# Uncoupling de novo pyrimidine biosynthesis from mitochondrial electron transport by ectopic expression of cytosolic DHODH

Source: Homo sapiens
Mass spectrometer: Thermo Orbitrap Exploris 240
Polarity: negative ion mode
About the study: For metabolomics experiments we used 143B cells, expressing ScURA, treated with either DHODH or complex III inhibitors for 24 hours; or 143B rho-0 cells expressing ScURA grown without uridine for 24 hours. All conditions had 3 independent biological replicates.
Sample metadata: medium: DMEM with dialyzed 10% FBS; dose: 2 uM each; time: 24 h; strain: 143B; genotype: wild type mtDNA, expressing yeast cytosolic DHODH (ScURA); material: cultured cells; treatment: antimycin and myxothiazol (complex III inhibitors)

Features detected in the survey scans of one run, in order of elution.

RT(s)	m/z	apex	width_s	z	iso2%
22	140.978	2.8e5	17	-	-
24	226.862	5.4e5	34	-	-
28	115.076	1.6e5	17	-	-
30	226.864	4.0e5	9	-	-
30	253.217	1.5e5	9	-	-
31	297.244	1.7e5	11	-	-
32	98.967	1.8e5	14	-	-
33	146.025	1.4e5	10	-	-
34	60.986	5.9e5	6	-	-
35	61.000	7.3e5	8	-	-
35	80.012	1.8e5	6	-	-
36	255.237	1.9e5	9	-	-
37	290.029	2.4e5	32	-	-
37	311.169	1.8e5	11	-	-
38	224.166	1.8e5	13	-	-
39	131.071	1.5e5	11	-	-
41	60.986	5.6e5	8	-	-
41	257.240	2.7e5	25	-	-
41	154.087	1.4e5	5	-	-
44	116.929	1.7e5	17	-	-
45	294.904	1.5e5	10	-	-
48	101.024	2.5e5	32	-	-
49	253.217	2.2e5	16	-	-
50	60.009	2.5e5	47	-	-
50	61.001	6.7e5	4	-	-
51	257.240	1.7e5	5	-	-
52	154.087	1.9e5	7	-	-
53	224.166	1.7e5	11	-	-
55	60.986	6.1e5	5	-	-
55	87.009	1.8e5	5	-	-
58	226.863	4.8e5	16	-	-
59	115.004	2.1e5	9	-	-
61	206.047	3.9e5	17	-	-
61	167.058	1.5e5	9	-	-
62	84.009	2.1e5	15	-	-
62	143.108	1.4e5	7	-	-
64	98.967	1.9e5	9	-	-
65	71.014	2.3e5	11	-	-
66	273.127	3.4e5	17	-	-
66	396.217	2.7e5	10	-	-
66	883.534	1.9e5	7	-	-
66	489.277	1.9e5	6	-	-
67	655.422	9.4e5	7	1	-
67	485.068	9.0e5	10	1	14
67	387.155	7.1e5	9	-	-
67	561.282	6.0e5	7	1	-
67	671.417	3.1e5	7	-	-
67	488.195	2.9e5	10	-	-
67	313.078	2.4e5	20	-	-
67	115.076	1.7e5	7	-	-
67	792.540	9.6e5	14	1	-
67	790.523	7.0e5	11	1	-
67	599.359	6.2e5	9	1	-
67	485.282	4.0e5	9	-	-
67	840.539	2.4e5	8	-	-
67	535.283	2.1e5	6	-	-
67	821.574	1.2e5	14	-	-
68	818.555	7.4e5	12	1	-
68	488.184	6.6e5	8	1	-
68	226.863	4.8e5	26	-	-
68	764.508	4.4e5	17	1	-
68	441.203	4.3e5	10	-	-
68	311.099	3.4e5	21	-	-
68	868.570	2.9e5	10	-	-
68	819.517	2.3e5	7	-	-
68	87.009	1.8e5	7	-	-
69	487.192	1.6e6	14	-	-
69	339.199	1.3e6	15	1	-
69	454.162	5.3e5	11	-	-
69	844.570	2.3e5	7	-	-
70	565.276	1.1e6	16	1	-
70	60.987	6.2e5	12	-	-
70	61.000	4.3e5	11	-	-
70	388.252	3.2e5	11	-	-
70	842.554	3.1e5	8	-	-
70	491.203	2.0e5	11	-	-
70	816.539	2.0e5	7	-	-
70	579.292	1.8e5	10	-	-
70	847.588	1.6e5	6	-	-
71	548.189	2.2e5	11	-	-
72	297.244	6.4e5	12	-	-
72	143.108	1.4e5	6	-	-
73	820.570	3.5e5	10	-	-
73	251.148	2.5e5	15	-	-
73	242.221	1.6e5	10	-	-
74	269.249	6.2e5	20	-	-
74	277.144	2.3e5	13	-	-
74	451.306	2.3e5	11	-	-
74	761.545	1.8e5	10	-	-
74	373.044	1.1e5	9	-	-
75	278.184	1.6e6	12	-	-
75	265.148	1.1e6	11	-	-
75	271.228	4.4e5	11	-	-
75	551.261	4.2e5	16	-	-
75	299.259	3.5e5	7	-	-
75	619.288	3.0e5	8	-	-
75	599.320	2.8e5	16	-	-
75	294.982	2.7e5	6	-	-
75	315.254	2.7e5	12	-	-
75	98.967	2.1e5	15	-	-
75	63.809	1.7e5	12	-	-
75	249.078	1.5e5	7	-	-
76	250.145	1.7e6	11	-	-
76	199.170	1.5e6	12	-	-
76	393.228	7.7e5	22	-	-
76	253.217	6.6e5	15	-	-
76	388.154	5.1e5	13	1	-
76	200.174	3.9e5	11	-	-
76	528.273	3.4e5	10	-	-
76	307.155	3.4e5	9	-	-
76	846.586	2.6e5	13	-	-
76	307.191	1.6e5	12	-	-
76	523.229	1.4e5	7	-	-
77	309.170	1.4e6	9	1	-
77	248.080	1.1e6	12	2	-
77	241.217	1.0e6	12	-	-
77	239.129	8.3e5	9	1	-
77	251.096	7.0e5	8	-	-
77	291.160	4.6e5	11	-	-
77	209.085	4.3e5	9	-	-
77	213.186	3.1e5	9	-	-
77	327.181	2.9e5	19	-	-
77	221.155	2.6e5	21	-	-
77	241.072	2.6e5	9	-	-
77	218.986	2.4e5	6	-	-
77	255.088	2.1e5	5	-	-
77	270.252	1.9e5	10	-	-
78	244.138	5.2e5	9	-	-
78	269.212	5.1e5	17	-	-
78	195.139	4.8e5	8	-	-
78	311.186	4.7e5	10	-	-
78	303.233	2.5e5	13	-	-
78	168.989	2.2e5	7	-	-
78	220.147	1.9e5	7	-	-
78	60.009	1.8e5	5	-	-
78	315.291	1.7e5	9	-	-
78	251.129	1.7e5	15	-	-
78	427.233	1.7e5	5	-	-
79	279.160	7.3e5	8	-	-
79	500.278	6.2e5	19	-	-
79	269.139	5.3e5	8	-	-
79	247.170	3.4e5	15	-	-
79	236.105	3.2e5	8	-	-
79	537.245	2.8e5	13	-	-
79	526.293	2.8e5	17	-	-
79	265.181	2.8e5	15	-	-
79	234.158	2.7e5	14	-	-
79	394.231	2.6e5	11	-	-
79	296.259	2.4e5	16	-	-
79	365.117	2.1e5	7	-	-
79	409.223	1.8e5	13	-	-
80	253.123	4.8e5	10	-	-
80	522.283	4.6e5	19	1	51
80	275.165	4.1e5	10	-	-
80	458.239	2.5e5	21	-	-
80	280.265	2.1e5	19	-	-
80	367.064	1.7e5	7	-	-
80	297.171	1.6e5	7	-	-
80	240.059	1.6e5	7	-	-
81	171.139	1.3e6	12	-	-
81	582.341	7.6e5	21	-	-
81	478.293	5.2e5	21	-	-
81	223.028	4.0e5	7	-	-
81	584.357	3.7e5	20	-	-
81	498.289	2.7e5	8	-	-
81	213.150	2.5e5	12	-	-
81	225.150	1.8e5	12	-	-
81	207.139	1.7e5	5	-	-
81	528.309	1.5e5	4	-	-
81	224.056	1.2e5	9	-	-
81	253.144	4.9e5	11	-	-
81	411.238	4.0e5	10	-	-
81	185.155	4.0e5	11	-	-
81	209.155	2.8e5	11	-	-
81	480.309	2.4e5	21	-	-
81	325.166	2.3e5	10	-	-
81	501.281	2.2e5	10	-	-
81	409.235	1.6e5	7	-	-
82	233.155	1.5e6	17	-	-
82	239.060	6.4e5	14	-	-
82	265.108	5.0e5	17	-	-
82	74.007	3.9e5	7	-	-
82	729.342	3.3e5	10	-	-
82	385.165	2.7e5	17	-	-
82	249.186	1.3e5	12	-	-
83	205.160	1.1e6	19	-	-
83	282.098	8.9e5	11	1	-
83	249.032	5.4e5	8	-	-
83	689.172	3.2e5	6	-	-
83	479.297	1.6e5	11	-	-
83	83.273	1.1e5	6	-	-
84	163.062	5.0e5	19	-	-
84	211.134	3.9e5	12	-	-
84	223.134	3.8e5	13	-	-
84	673.280	3.6e5	9	-	-
84	544.179	3.5e5	9	-	-
84	340.184	2.1e5	11	-	-
84	193.048	1.9e5	6	-	-
85	165.041	1.6e6	6	-	-
85	143.108	7.0e5	6	-	-
85	417.073	5.6e5	10	-	-
85	396.086	4.1e5	8	-	-
85	199.134	2.3e5	16	-	-
85	329.155	2.2e5	16	-	-
85	554.309	2.0e5	16	-	-
85	121.030	1.8e5	4	-	-
85	177.092	1.7e5	8	-	-
85	170.997	1.7e5	9	-	-
85	329.233	1.6e5	6	-	-
85	235.170	1.5e5	12	-	-
86	355.073	3.4e5	7	-	-
86	243.171	3.3e5	9	-	-
86	299.026	2.0e5	21	-	-
86	395.065	1.9e5	14	-	-
86	235.121	1.8e5	10	-	-
86	167.038	1.5e5	7	-	-
87	221.118	3.7e5	7	-	-
87	206.163	3.6e5	15	-	-
87	237.113	2.9e5	9	-	-
87	115.004	2.3e5	28	-	-
87	402.176	1.9e5	10	-	-
87	604.325	1.5e5	11	-	-
88	339.181	1.2e6	11	-	-
88	556.325	1.0e6	17	1	-
88	212.075	3.5e5	13	-	-
88	185.118	3.2e5	11	-	-
88	583.344	3.1e5	16	-	-
88	285.126	1.9e5	6	-	-
88	215.129	1.6e5	6	-	-
88	452.278	1.6e5	11	-	-
88	149.010	1.5e5	7	-	-
89	153.092	2.3e5	8	-	-
89	194.082	1.9e5	11	-	-
89	219.103	1.5e5	7	-	-
90	209.013	3.2e5	6	-	-
90	129.092	2.6e5	10	-	-
90	389.127	2.4e5	7	-	-
90	213.077	2.1e5	11	-	-
90	197.118	1.7e5	10	-	-
91	171.103	1.4e6	6	-	-
91	61.004	1.5e5	17	-	-
92	295.094	6.2e5	5	-	-
92	105.038	5.9e5	6	-	-
92	187.007	3.1e5	6	-	-
92	229.156	2.4e5	5	-	-
92	155.071	1.6e5	4	-	-
92	102.064	1.4e5	9	-	-
93	309.171	8.0e5	4	-	-
93	115.076	5.1e5	5	-	-
93	325.166	4.8e5	4	-	-
93	187.098	4.6e5	4	-	-
93	157.087	4.1e5	7	-	-
93	183.103	3.6e5	5	-	-
93	143.071	3.2e5	5	-	-
93	201.113	3.2e5	5	-	-
93	169.087	2.7e5	10	-	-
93	185.082	2.5e5	6	-	-
93	211.098	2.5e5	7	-	-
93	227.092	1.7e5	8	-	-
94	283.119	7.7e5	3	-	-
94	115.040	5.7e5	16	-	-
94	171.066	2.7e5	5	-	-
94	131.071	2.2e5	11	-	-
94	255.237	2.1e5	8	-	-
94	187.061	1.6e5	5	-	-
94	96.970	5.4e5	25	-	-
94	178.903	2.4e5	9	-	-
94	170.997	1.9e5	8	-	-
95	228.127	3.1e5	6	-	-
95	122.968	2.1e5	6	-	-
96	174.957	5.0e5	15	-	-
97	169.098	3.5e5	20	-	-
97	85.029	3.2e5	14	-	-
98	183.066	4.2e5	10	-	-
98	259.120	2.3e5	15	-	-
99	281.099	5.2e5	10	-	-
99	101.024	2.9e5	18	-	-
99	102.056	1.5e5	21	-	-
99	196.939	1.2e5	7	-	-
100	240.085	6.1e5	8	-	-
100	226.863	4.8e5	34	-	-
100	121.029	2.6e5	20	-	-
100	352.040	2.2e5	10	-	-
100	71.014	2.1e5	10	-	-
100	552.202	1.2e5	7	-	-
101	375.030	3.1e5	15	-	-
101	88.040	2.5e5	11	-	-
101	103.999	1.7e5	8	-	-
101	114.020	1.6e5	8	-	-
101	78.959	1.3e5	7	-	-
103	253.217	1.9e5	17	-	-
104	134.047	1.2e5	10	-	-
104	269.249	1.0e5	10	-	-
105	185.118	2.1e5	12	-	-
106	100.986	3.2e5	25	-	-
107	167.058	2.6e5	26	-	-
107	487.192	2.0e5	7	-	-
108	60.009	2.5e5	49	-	-
108	170.997	2.1e5	10	-	-
109	168.050	1.9e5	10	-	-
109	255.237	1.6e5	7	-	-
110	257.240	1.9e5	11	-	-
111	61.005	2.6e5	21	-	-
111	96.009	1.7e5	7	-	-
112	60.986	7.0e5	8	-	-
112	61.001	4.5e5	7	-	-
112	206.047	3.7e5	36	-	-
112	87.009	1.9e5	40	-	-
112	71.014	1.9e5	9	-	-
112	98.967	1.6e5	12	-	-
113	312.011	3.0e5	25	-	-
113	122.968	2.3e5	12	-	-
113	146.966	1.7e5	11	-	-
113	334.896	1.1e5	9	-	-
114	128.997	2.2e5	48	-	-
115	159.066	1.4e5	7	-	-
116	117.019	2.0e5	35	-	-
116	74.025	1.2e5	7	-	-
119	80.012	1.4e5	20	-	-
120	178.903	1.8e5	9	-	-
120	116.929	1.6e5	8	-	-
121	140.978	1.6e5	13	-	-
122	290.029	2.2e5	29	-	-
122	199.000	1.8e5	37	-	-
122	162.960	3.4e5	16	-	-
122	377.982	1.6e5	8	-	-
122	240.085	1.2e5	8	-	-
123	89.043	2.5e5	42	-	-
124	103.999	2.5e5	8	-	-
124	257.240	2.0e5	12	-	-
126	228.932	3.3e5	24	-	-
126	60.975	1.1e5	8	-	-
127	75.018	1.4e5	8	-	-
128	239.060	1.3e5	9	-	-
128	102.056	1.2e5	8	-	-
129	188.939	1.8e5	32	-	-
131	182.964	6.9e5	200	-	-
132	226.863	4.2e5	20	-	-
133	75.010	5.7e5	21	-	-
133	98.949	3.3e5	8	-	-
134	375.030	1.9e5	11	-	-
134	297.243	1.8e5	17	-	-
134	426.286	1.4e5	9	-	-
136	221.155	2.0e5	25	-	-
136	102.064	1.5e5	22	-	-
137	76.970	1.4e5	11	-	-
138	87.045	2.0e5	12	-	-
139	60.991	8.1e5	10	-	-
139	60.999	4.0e5	6	-	-
139	129.092	1.2e5	6	-	-
140	183.066	2.9e5	24	-	-
140	143.108	2.2e5	28	-	-
141	293.176	5.0e5	19	-	-
141	75.011	2.2e5	14	-	-
141	108.996	1.5e5	16	-	-
142	115.004	3.1e5	17	-	-
143	226.865	3.4e5	10	-	-
143	248.080	1.7e5	6	-	-
143	103.999	1.3e5	7	-	-
144	116.929	1.9e5	15	-	-
145	239.140	4.8e5	21	-	-
145	311.169	4.3e5	11	-	-
146	235.121	3.6e5	20	-	-
146	241.217	2.0e5	35	-	-
147	60.986	5.5e5	10	-	-
147	325.184	4.1e5	14	-	-
147	138.020	3.2e5	8	-	-
147	339.199	3.0e5	13	-	-
147	154.087	2.8e5	10	-	-
148	115.040	1.7e6	6	-	-
148	71.014	1.4e5	8	-	-
149	352.040	1.5e6	5	-	-
149	426.285	1.4e6	31	1	-
149	224.166	7.6e5	3	-	-
149	454.317	7.0e5	7	-	-
149	375.030	6.3e5	5	-	-
149	283.119	4.3e5	5	-	-
149	115.076	4.1e5	10	-	-
149	171.066	3.2e5	6	-	-
149	102.064	1.6e5	8	-	-
149	98.967	9.9e4	8	-	-
150	85.029	1.7e6	5	-	-
150	226.552	1.5e6	3	-	-
150	87.045	1.3e6	6	-	-
150	121.041	1.1e6	4	-	-
150	129.056	1.0e6	4	-	-
150	134.047	7.0e5	4	-	-
150	185.155	1.3e5	7	-	-
151	131.071	2.1e5	11	-	-
152	133.992	3.2e5	5	-	-
152	309.171	1.4e5	12	-	-
153	87.009	7.0e5	6	-	-
153	166.051	3.0e5	7	-	-
153	80.012	1.3e5	6	-	-
153	114.020	1.0e5	10	-	-
153	206.047	2.8e5	14	-	-
153	184.961	2.4e5	88	-	-
153	162.023	2.2e5	4	-	-
153	166.994	2.0e5	11	-	-
154	116.929	1.4e5	6	-	-
